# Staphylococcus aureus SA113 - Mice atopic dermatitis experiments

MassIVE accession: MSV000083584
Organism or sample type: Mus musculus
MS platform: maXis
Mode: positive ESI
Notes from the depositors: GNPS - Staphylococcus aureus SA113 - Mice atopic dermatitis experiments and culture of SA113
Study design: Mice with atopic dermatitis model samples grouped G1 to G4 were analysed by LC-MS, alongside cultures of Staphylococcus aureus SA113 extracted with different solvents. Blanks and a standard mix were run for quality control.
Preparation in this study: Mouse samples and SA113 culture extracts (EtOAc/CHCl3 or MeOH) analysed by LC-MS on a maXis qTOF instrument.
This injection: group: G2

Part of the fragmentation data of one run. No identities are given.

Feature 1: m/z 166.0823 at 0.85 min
VERY STRONG (50-100%): 120.0806, 166.0853. MEDIUM (5-20%): 121.0827. WEAK (0-5%): 131.0447, 149.0606.

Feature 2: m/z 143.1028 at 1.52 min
VERY STRONG (50-100%): 143.1067. STRONG (20-50%): 85.0655, 125.0915. MEDIUM (5-20%): 90.9476, 97.0631, 100.9253, 113.9643, 116.9665, 125.9892, 128.0481. WEAK (0-5%): 131.8581.

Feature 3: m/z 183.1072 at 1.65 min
VERY STRONG (50-100%): 159.9699, 165.0867. STRONG (20-50%): 119.0506, 121.1008, 170.0557.

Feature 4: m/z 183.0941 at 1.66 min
VERY STRONG (50-100%): 97.9681, 123.0476, 159.9716, 165.0874. STRONG (20-50%): 93.0681, 127.0659, 141.9561, 156.1414, 158.9893, 159.9424, 167.1048. MEDIUM (5-20%): 95.0832.

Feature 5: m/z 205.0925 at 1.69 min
VERY STRONG (50-100%): 188.0707. STRONG (20-50%): 205.0953. MEDIUM (5-20%): 146.0632, 188.0317, 189.0761. WEAK (0-5%): 143.1067, 144.0773, 145.0690, 147.0663, 159.0889, 163.0159, 187.1024, 189.1268.

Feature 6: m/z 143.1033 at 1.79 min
VERY STRONG (50-100%): 143.1068. STRONG (20-50%): 107.0848, 125.0942. MEDIUM (5-20%): 85.0659, 97.0969, 131.9829. WEAK (0-5%): 102.1133, 106.9388, 115.0746, 134.9998.

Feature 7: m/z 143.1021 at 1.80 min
VERY STRONG (50-100%): 143.1059. STRONG (20-50%): 125.0964. MEDIUM (5-20%): 107.0683, 107.0857. WEAK (0-5%): 82.0731, 83.0228, 83.0836, 85.0651, 97.0978, 98.0660, 99.9512, 108.0910, 124.0351, 125.0722, 125.9866, 126.0958, 130.9695, 134.0634.

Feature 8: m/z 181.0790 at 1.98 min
VERY STRONG (50-100%): 105.0357, 181.0770. MEDIUM (5-20%): 141.9664, 152.0121, 153.0971, 157.9560, 159.9546, 159.9764, 162.0607, 164.0931, 165.0434, 165.0808, 165.1220, 173.0404. WEAK (0-5%): 118.9138, 145.0880.

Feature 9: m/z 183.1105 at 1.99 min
VERY STRONG (50-100%): 165.0931. STRONG (20-50%): 113.0603, 125.0587, 141.9589. MEDIUM (5-20%): 95.0537, 101.0620, 119.0826, 123.0779, 130.9673, 133.0258, 142.9569, 150.9536, 154.0699, 155.1008, 159.9626, 160.9788, 165.0693, 166.1031.

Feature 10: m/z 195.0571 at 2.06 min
VERY STRONG (50-100%): 93.0564, 121.0789, 136.0756, 149.1351, 189.0465.

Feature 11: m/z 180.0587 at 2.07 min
VERY STRONG (50-100%): 105.0343. MEDIUM (5-20%): 123.0388, 161.0549, 163.0636.

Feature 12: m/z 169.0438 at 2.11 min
VERY STRONG (50-100%): 105.0690, 110.0511, 141.0557. MEDIUM (5-20%): 123.0760.
